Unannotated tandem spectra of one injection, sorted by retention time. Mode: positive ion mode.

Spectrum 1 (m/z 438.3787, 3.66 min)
[89.060,225] [133.087,229] [149.024,70] [177.111,71] [195.120,74] [239.148,1000] [256.961,115] [336.964,73] [419.997,54] [421.257,82] [421.327,71] [421.351,558] [421.372,76] [438.372,744]

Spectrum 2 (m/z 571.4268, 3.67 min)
[89.060,86] [133.086,118] [177.114,64] [195.035,52] [309.205,36] [341.339,57] [372.245,80] [397.232,93] [403.966,42] [447.935,33] [547.337,48] [554.409,61] [562.913,309] [571.427,1000]

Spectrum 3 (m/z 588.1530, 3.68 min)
[135.063,536] [326.962,932] [400.984,115] [402.986,330] [415.035,696] [465.045,116] [475.994,242] [477.004,1000] [477.045,898] [481.077,165] [493.032,786] [553.081,261] [571.082,171] [588.147,321]

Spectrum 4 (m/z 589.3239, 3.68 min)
[59.062,247] [136.062,52] [201.044,71] [326.968,46] [327.963,49] [395.068,46] [416.033,77] [466.034,68] [477.005,61] [477.993,222] [478.043,61] [494.024,82] [494.072,49] [589.323,1000]

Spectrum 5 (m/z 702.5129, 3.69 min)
[133.063,24] [177.089,194] [177.124,8] [341.011,32] [355.070,20] [415.027,18] [419.250,11] [503.287,20] [642.218,22] [667.105,20] [667.150,11] [667.174,36] [667.207,31] [702.507,1000]

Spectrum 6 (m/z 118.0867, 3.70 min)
[58.068,494] [59.065,27] [59.075,148] [118.088,1000]

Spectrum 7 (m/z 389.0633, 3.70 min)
[116.967,265] [195.035,1000] [371.051,208] [389.062,65]

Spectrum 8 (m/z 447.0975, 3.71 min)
[116.968,206] [195.033,1000] [207.028,78] [223.059,203] [253.089,981] [280.965,137] [299.018,141] [324.989,147] [341.024,302] [386.950,54] [429.090,339]

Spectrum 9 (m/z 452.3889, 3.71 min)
[59.064,151] [87.047,33] [89.060,405] [133.086,248] [149.024,44] [177.106,190] [239.153,818] [258.292,230] [271.943,118] [435.360,75] [435.385,299] [435.410,75] [452.384,1000]

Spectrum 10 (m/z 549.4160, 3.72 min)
[89.058,157] [119.085,195] [266.995,421] [267.999,173] [281.047,122] [286.005,268] [355.064,274] [356.067,734] [514.154,120] [516.119,776] [532.156,731] [532.266,451] [540.900,514] [549.414,1000]

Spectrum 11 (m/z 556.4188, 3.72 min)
[133.066,132] [133.085,102] [177.089,479] [223.062,149] [268.998,114] [281.050,78] [287.008,78] [356.076,96] [357.065,336] [371.100,228] [373.089,409] [373.107,185] [539.101,86] [556.424,1000]

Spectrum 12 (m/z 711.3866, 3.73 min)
[59.063,158] [135.063,252] [136.066,54] [197.076,59] [463.991,56] [526.011,46] [537.020,243] [538.017,1000] [556.034,78] [600.033,466] [616.061,295] [653.342,109] [694.113,73] [711.386,403]

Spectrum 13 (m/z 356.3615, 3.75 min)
[59.063,1000] [161.097,150] [249.186,158] [253.140,51] [298.305,119] [339.259,100] [339.324,138] [356.360,194]

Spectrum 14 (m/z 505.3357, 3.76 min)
[59.063,293] [89.059,19] [133.079,50] [314.930,33] [326.956,25] [384.950,27] [400.983,88] [405.310,37] [488.358,20] [496.863,61] [496.881,41] [505.338,1000]

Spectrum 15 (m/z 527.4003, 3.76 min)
[73.048,80] [326.965,297] [327.966,470] [342.016,124] [344.979,66] [345.977,64] [415.036,228] [416.036,1000] [420.061,84] [431.068,80] [432.069,376] [492.102,178] [510.109,130] [527.400,255]

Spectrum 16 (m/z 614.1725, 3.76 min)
[223.065,206] [281.051,354] [326.963,127] [341.018,385] [355.068,1000] [357.051,118] [371.099,186] [400.980,239] [415.033,462] [475.003,350] [489.049,182] [563.070,315] [579.105,833] [597.114,630]

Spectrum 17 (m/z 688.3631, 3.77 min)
[105.069,146] [355.076,269] [400.976,187] [415.037,375] [429.084,326] [431.225,349] [505.081,152] [511.240,164] [549.258,142] [551.279,725] [637.090,147] [653.117,553] [671.338,1000] [688.364,686]

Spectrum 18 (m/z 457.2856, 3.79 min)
[232.982,141] [246.098,161] [256.961,152] [289.097,161] [314.978,224] [323.222,407] [337.240,277] [345.160,387] [355.244,208] [396.983,236] [397.010,157] [401.219,1000] [401.239,221] [457.283,923]

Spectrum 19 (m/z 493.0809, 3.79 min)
[135.062,460] [217.022,43] [326.966,661] [342.022,178] [344.979,107] [475.320,126] [477.050,1000] [477.069,126] [493.076,299]

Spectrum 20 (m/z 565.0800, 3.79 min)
[195.037,231] [311.004,61] [329.003,195] [329.019,41] [353.028,86] [371.055,1000] [460.833,49] [565.084,198]

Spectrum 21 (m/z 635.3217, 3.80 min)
[163.107,28] [203.142,15] [219.170,59] [223.049,27] [271.217,17] [335.173,24] [361.088,66] [417.143,21] [467.131,49] [467.163,28] [513.246,23] [523.200,195] [579.261,317] [635.321,1000]

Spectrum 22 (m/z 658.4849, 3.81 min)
[133.063,36] [133.088,20] [177.091,375] [326.963,16] [459.254,34] [459.274,52] [474.997,28] [483.852,19] [538.296,15] [623.163,16] [658.487,1000]

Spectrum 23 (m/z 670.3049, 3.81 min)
[100.113,48] [485.082,58] [541.164,237] [597.215,481] [628.073,66] [635.159,100] [635.194,67] [653.277,1000] [653.373,135] [670.297,96]

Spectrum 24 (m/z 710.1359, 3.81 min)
[135.062,299] [197.076,109] [537.016,1000] [555.017,49] [587.022,51] [598.982,107] [599.034,359] [615.064,395] [675.091,324] [693.112,115] [710.139,511]

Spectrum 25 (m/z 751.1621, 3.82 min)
[59.063,199] [59.077,30] [691.069,311] [751.161,1000]

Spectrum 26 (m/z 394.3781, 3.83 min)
[59.063,1000] [195.120,98] [358.295,46] [394.376,409]

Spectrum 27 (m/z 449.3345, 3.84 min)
[59.062,1000] [116.971,79] [134.980,127] [195.038,203] [196.040,204] [207.033,52] [238.946,225] [282.949,122] [344.985,405] [389.246,861] [393.081,216] [414.173,370] [432.193,151]

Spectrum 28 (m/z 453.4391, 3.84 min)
[59.062,577] [89.063,195] [133.085,143] [177.112,110] [217.016,244] [239.146,192] [239.161,64] [240.148,128] [259.066,466] [285.012,209] [453.441,1000]

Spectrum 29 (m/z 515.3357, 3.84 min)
[59.065,161] [294.937,38] [515.342,1000]

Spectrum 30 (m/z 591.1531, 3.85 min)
[135.062,229] [136.064,146] [328.961,252] [329.963,356] [417.036,277] [418.034,407] [468.039,256] [479.050,279] [480.049,1000] [484.079,240] [496.077,253] [556.119,221] [574.124,250] [591.148,245]

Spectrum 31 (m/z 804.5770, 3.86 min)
[177.089,112] [195.040,9] [295.070,11] [357.061,110] [447.089,55] [689.629,68] [689.656,34] [744.264,35] [787.480,73] [804.575,1000]

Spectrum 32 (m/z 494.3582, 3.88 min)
[135.061,27] [322.344,364] [326.973,25] [327.960,42] [340.346,124] [340.360,25] [365.176,36] [374.276,298] [392.286,32] [420.322,62] [434.292,563] [434.315,29] [476.348,179] [494.358,1000]

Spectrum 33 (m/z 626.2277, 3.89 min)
[161.097,771] [221.078,270] [281.050,797] [341.016,1000] [341.050,944] [355.067,613] [400.982,283] [415.039,329] [429.079,782] [445.120,298] [449.119,537] [519.151,522] [591.186,490] [626.230,962]

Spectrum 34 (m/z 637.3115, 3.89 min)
[59.062,92] [525.164,30] [525.178,47] [577.083,65] [581.235,399] [637.304,1000]

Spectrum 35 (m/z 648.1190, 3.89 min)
[135.062,197] [400.985,81] [458.976,42] [462.995,241] [474.999,1000] [493.011,60] [525.021,74] [537.016,614] [553.043,436] [613.081,417] [631.095,121] [648.113,400]

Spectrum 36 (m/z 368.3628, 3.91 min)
[59.063,1000] [71.086,68] [149.022,694] [205.872,115] [221.081,80] [265.976,65] [307.980,599] [310.311,353] [333.206,201] [333.234,110] [351.212,188] [351.240,113] [351.332,163] [368.359,867]

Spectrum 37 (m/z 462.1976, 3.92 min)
[89.061,114] [133.090,125] [147.077,270] [265.024,128] [269.976,89] [281.051,1000] [297.075,156] [299.062,83] [341.003,211] [341.019,167] [429.090,431] [445.105,114] [445.129,350] [445.163,229]

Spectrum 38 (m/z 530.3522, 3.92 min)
[116.969,124] [134.978,54] [195.034,1000] [419.031,53] [423.057,56] [530.347,100]

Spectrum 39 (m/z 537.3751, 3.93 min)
[135.061,1000] [147.073,107] [195.037,106] [239.232,163] [282.054,269] [342.015,156] [355.063,119] [385.290,174] [403.304,402] [416.991,164] [430.108,79] [430.130,131] [432.931,79] [520.146,385]

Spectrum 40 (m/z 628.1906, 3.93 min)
[207.031,64] [223.063,359] [266.998,201] [281.050,240] [285.008,72] [297.081,118] [341.016,223] [355.068,1000] [371.099,881] [429.086,226] [445.117,337] [593.153,96] [611.162,64] [628.188,332]

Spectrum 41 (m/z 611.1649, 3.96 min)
[223.063,230] [266.999,100] [268.005,74] [281.047,110] [285.010,120] [341.022,116] [355.068,1000] [356.064,76] [359.028,75] [371.100,787] [429.082,116] [445.119,209] [486.877,67] [611.165,131]

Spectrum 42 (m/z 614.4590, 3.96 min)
[177.091,311] [281.048,96] [326.962,83] [341.015,153] [355.065,214] [357.067,73] [371.100,87] [400.977,78] [415.039,139] [431.065,158] [563.075,150] [579.098,370] [597.122,97] [614.457,1000]

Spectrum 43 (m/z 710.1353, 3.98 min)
[135.062,306] [197.075,107] [462.992,56] [525.012,98] [537.014,1000] [555.023,93] [599.027,409] [615.062,388] [650.111,242] [675.095,161] [710.133,347]

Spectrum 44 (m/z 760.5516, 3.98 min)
[177.088,111] [184.072,56] [219.168,24] [355.066,70] [541.117,23] [542.107,39] [547.305,71] [633.139,25] [634.145,76] [656.122,135] [656.153,55] [700.381,131] [725.230,41] [760.556,1000]

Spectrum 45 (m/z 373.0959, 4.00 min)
[73.049,198] [252.967,104] [266.998,142] [267.993,101] [268.993,534] [270.972,139] [271.939,150] [281.050,87] [285.002,99] [287.007,304] [355.067,96] [356.079,98] [357.066,1000] [373.098,452]

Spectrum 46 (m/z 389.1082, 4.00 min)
[116.968,246] [195.035,1000] [371.051,226]

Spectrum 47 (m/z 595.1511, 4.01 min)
[268.001,74] [281.053,279] [282.049,85] [283.050,86] [285.007,86] [355.069,976] [355.939,85] [356.065,213] [357.069,833] [373.095,196] [539.124,105] [578.127,81] [579.120,163] [595.157,1000]

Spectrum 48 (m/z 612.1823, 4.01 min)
[223.062,265] [224.067,210] [267.999,319] [281.052,235] [285.011,119] [341.014,130] [355.068,775] [356.069,1000] [357.069,291] [371.095,370] [372.107,819] [446.117,208] [594.154,157] [612.185,174]

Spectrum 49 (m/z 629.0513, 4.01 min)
[223.063,342] [224.064,148] [266.998,278] [281.051,273] [341.016,209] [342.017,183] [355.069,1000] [356.070,892] [371.100,854] [372.101,862] [429.086,149] [430.088,187] [445.117,244] [446.119,314]

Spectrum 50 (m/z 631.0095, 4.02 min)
[223.063,272] [225.059,241] [266.998,198] [281.051,215] [355.069,504] [356.069,547] [357.067,1000] [358.066,477] [371.099,499] [372.099,653] [373.097,992] [374.097,468] [447.117,315] [448.116,206]

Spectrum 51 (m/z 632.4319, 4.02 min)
[225.060,286] [268.997,196] [356.069,253] [357.067,903] [358.068,448] [359.065,648] [371.100,206] [372.101,275] [373.098,1000] [374.098,453] [375.097,709] [433.083,209] [447.115,237] [449.113,339]

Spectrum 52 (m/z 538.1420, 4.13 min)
[207.032,320] [209.011,43] [223.063,847] [225.042,198] [281.050,1000] [297.080,192] [299.060,345] [415.032,80] [503.109,90] [521.113,304] [538.139,224]

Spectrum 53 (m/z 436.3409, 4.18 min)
[149.024,278] [249.199,399] [281.252,170] [315.994,539] [333.986,462] [391.280,1000] [436.337,845]

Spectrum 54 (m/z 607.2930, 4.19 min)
[59.060,45] [217.018,381] [217.103,48] [371.044,113] [413.264,1000] [607.294,184]

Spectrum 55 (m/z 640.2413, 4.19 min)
[133.064,79] [161.095,390] [281.052,149] [297.078,145] [341.017,414] [355.069,1000] [373.078,259] [429.084,697] [445.114,355] [445.133,121] [463.128,160] [581.421,71] [623.162,94] [640.240,858]

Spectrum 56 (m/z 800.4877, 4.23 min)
[59.065,56] [135.064,56] [217.021,57] [411.043,107] [537.023,50] [599.036,73] [606.441,172] [611.045,63] [687.105,91] [693.128,65] [765.258,99] [782.530,52] [783.279,86] [800.484,1000]

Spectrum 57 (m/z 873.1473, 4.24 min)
[59.063,134] [573.486,91] [575.492,131] [599.488,177] [601.525,35] [687.617,78] [687.653,25] [688.852,50] [690.057,25] [748.941,52] [749.111,52] [760.068,69] [855.746,56] [873.143,1000]

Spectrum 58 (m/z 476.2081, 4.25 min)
[147.080,1000] [161.096,432] [207.032,166] [225.043,173] [225.056,70] [281.051,220] [295.100,695] [297.077,188] [299.059,97] [313.111,426] [369.149,126] [441.178,98] [459.184,288] [476.213,399]

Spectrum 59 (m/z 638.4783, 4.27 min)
[184.076,105] [249.091,54] [341.020,214] [429.086,347] [444.381,43] [526.191,78] [580.431,1000] [581.243,58] [582.246,130] [587.151,53] [603.189,76] [621.162,90] [621.294,142] [638.478,172]

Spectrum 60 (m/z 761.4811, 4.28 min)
[179.107,43] [219.173,765] [655.201,39] [688.399,36] [744.445,78] [744.474,36] [761.481,1000]

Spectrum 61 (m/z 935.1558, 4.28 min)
[59.062,80] [59.067,15] [594.922,48] [594.937,16] [595.950,64] [672.039,17] [684.005,51] [746.009,71] [762.063,72] [822.095,84] [873.013,38] [935.163,1000]

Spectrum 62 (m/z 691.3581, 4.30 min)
[59.064,609] [343.012,232] [355.066,297] [356.073,409] [357.071,203] [358.064,429] [418.027,260] [508.094,232] [569.168,192] [640.079,284] [656.119,1000] [674.121,692] [674.143,342] [691.365,401]

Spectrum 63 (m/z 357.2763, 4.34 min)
[59.063,79] [119.085,28] [129.066,69] [131.087,30] [135.091,30] [135.115,40] [173.130,34] [217.019,62] [237.005,100] [270.970,43] [311.222,31] [311.249,61] [340.349,48] [357.276,1000]

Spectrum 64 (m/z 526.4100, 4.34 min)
[133.063,157] [133.088,69] [177.090,853] [283.172,57] [327.193,332] [341.017,38] [415.025,83] [417.029,101] [417.040,49] [466.115,59] [491.096,45] [509.093,138] [509.388,92] [526.414,1000]

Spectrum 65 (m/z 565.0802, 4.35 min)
[116.970,44] [195.036,220] [268.951,64] [310.994,73] [329.008,225] [353.040,49] [371.055,1000] [565.083,123]

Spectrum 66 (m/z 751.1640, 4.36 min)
[59.063,294] [404.018,24] [638.104,62] [645.242,22] [751.166,1000]

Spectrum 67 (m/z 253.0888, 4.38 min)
[59.063,282] [116.968,656] [134.978,57] [195.036,1000] [253.089,99]

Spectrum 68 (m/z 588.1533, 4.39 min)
[135.063,336] [326.965,482] [341.012,61] [342.997,66] [388.979,106] [403.028,72] [415.031,403] [477.049,1000] [481.080,98] [493.083,562] [553.119,217] [571.109,171] [571.139,85] [588.148,469]

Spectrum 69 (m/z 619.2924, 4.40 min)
[59.063,34] [69.051,24] [117.007,24] [411.019,30] [498.918,294] [559.056,327] [575.236,70] [589.280,284] [602.174,144] [619.290,1000]

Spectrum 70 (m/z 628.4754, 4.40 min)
[177.090,192] [223.064,231] [266.999,184] [281.048,328] [341.013,163] [355.067,946] [371.100,1000] [429.086,259] [445.118,329] [503.110,151] [521.112,130] [593.149,191] [611.431,126] [628.472,533]

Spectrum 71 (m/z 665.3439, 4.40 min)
[119.081,101] [133.064,322] [195.039,89] [217.018,141] [237.164,173] [279.121,134] [376.843,124] [403.996,97] [411.043,114] [531.269,221] [579.308,116] [605.249,118] [619.281,159] [665.349,1000]

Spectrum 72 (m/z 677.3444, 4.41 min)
[59.063,177] [135.060,32] [197.080,77] [504.031,154] [535.264,63] [582.085,165] [615.193,136] [617.255,34] [617.282,153] [640.101,139] [642.129,104] [677.348,1000]

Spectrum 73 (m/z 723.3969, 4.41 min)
[59.063,86] [135.065,42] [197.067,41] [460.951,135] [461.944,180] [538.002,23] [549.006,50] [549.030,79] [550.016,354] [593.293,40] [612.035,69] [706.155,35] [706.213,26] [723.393,1000]

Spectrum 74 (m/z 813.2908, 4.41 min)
[59.064,1000] [195.034,96] [372.106,44] [474.969,50] [535.964,53] [550.023,161] [619.002,341] [665.256,118] [672.479,119] [700.066,121] [700.096,181] [700.120,333]

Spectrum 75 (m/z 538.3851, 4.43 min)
[207.031,258] [209.011,42] [223.063,1000] [225.042,170] [281.050,692] [297.082,107] [299.061,335] [503.105,101] [521.115,233]

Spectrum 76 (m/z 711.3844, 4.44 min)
[135.062,397] [136.063,148] [197.076,240] [464.004,186] [525.012,149] [526.011,322] [537.016,224] [538.018,828] [600.031,1000] [615.071,129] [616.065,410] [676.096,497] [694.108,729] [711.382,378]

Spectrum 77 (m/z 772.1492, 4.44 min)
[135.062,168] [197.077,418] [259.093,82] [525.012,146] [582.997,59] [587.029,154] [599.027,279] [649.042,57] [661.045,1000] [677.077,269] [723.080,58] [737.108,213] [755.122,511] [772.148,538]

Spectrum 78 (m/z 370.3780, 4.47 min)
[59.063,1000] [312.325,282] [327.921,46] [352.358,48] [353.340,109]

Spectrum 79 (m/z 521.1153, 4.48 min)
[207.033,293] [209.011,41] [223.064,771] [225.042,182] [265.020,72] [281.050,1000] [299.059,293] [326.968,42] [503.100,115] [521.119,197]

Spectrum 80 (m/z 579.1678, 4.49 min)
[59.063,981] [368.986,49] [394.870,50] [518.934,144] [519.241,86] [579.168,1000]

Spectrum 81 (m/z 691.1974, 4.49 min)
[283.050,345] [355.067,710] [356.062,580] [357.049,290] [358.055,450] [417.040,445] [418.033,602] [628.882,257] [640.076,1000] [656.109,989] [656.138,722] [674.106,299] [674.136,499] [691.189,976]

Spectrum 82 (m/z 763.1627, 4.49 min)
[59.064,255] [763.172,1000]

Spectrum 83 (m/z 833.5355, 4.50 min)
[163.116,66] [219.171,117] [542.272,138] [581.940,152] [647.963,132] [659.986,558] [704.394,98] [720.999,60] [722.014,483] [738.037,161] [760.437,153] [798.078,282] [816.072,85] [833.536,1000]

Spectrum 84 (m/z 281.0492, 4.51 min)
[73.047,23] [73.056,20] [98.976,21] [176.977,14] [190.999,30] [192.978,27] [205.016,39] [207.031,52] [209.005,15] [225.043,44] [248.987,255] [265.020,301] [267.000,72] [281.050,1000]

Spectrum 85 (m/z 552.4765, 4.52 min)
[159.077,62] [161.096,220] [227.198,112] [266.996,121] [355.073,210] [358.068,94] [359.057,141] [399.127,148] [401.996,149] [455.126,211] [492.261,110] [511.198,168] [535.457,286] [552.473,1000]

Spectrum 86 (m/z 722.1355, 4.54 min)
[135.063,126] [360.329,53] [383.403,73] [460.948,800] [522.969,106] [537.019,113] [549.019,1000] [611.034,431] [627.063,307] [705.095,65] [722.136,683]

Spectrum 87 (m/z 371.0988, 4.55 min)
[59.064,127] [116.967,413] [192.893,92] [195.035,1000] [252.959,79] [268.944,81] [281.049,83] [285.009,111] [293.003,113] [310.978,58] [310.989,87] [329.011,239] [355.070,451] [355.081,120]

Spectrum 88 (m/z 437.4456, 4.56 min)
[83.087,59] [100.112,729] [256.964,212] [274.975,61] [375.276,179] [377.291,1000] [395.294,344] [437.451,145]

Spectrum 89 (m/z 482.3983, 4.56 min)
[89.060,65] [133.066,203] [133.083,74] [177.091,1000] [283.049,115] [283.155,266] [283.178,333] [301.063,151] [357.063,98] [362.298,99] [422.321,80] [440.335,73] [465.366,159] [482.400,724]

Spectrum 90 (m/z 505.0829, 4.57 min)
[147.061,44] [281.052,137] [400.984,1000] [401.015,109] [418.990,149] [489.044,242] [489.061,121]

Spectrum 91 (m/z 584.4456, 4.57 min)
[133.065,95] [177.093,1000] [195.037,129] [247.009,130] [283.062,111] [357.079,104] [371.050,106] [371.213,233] [371.233,64] [429.078,91] [460.944,83] [475.006,96] [491.063,97] [507.039,74]

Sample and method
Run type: pooled QC
Method: positive ion mode
Data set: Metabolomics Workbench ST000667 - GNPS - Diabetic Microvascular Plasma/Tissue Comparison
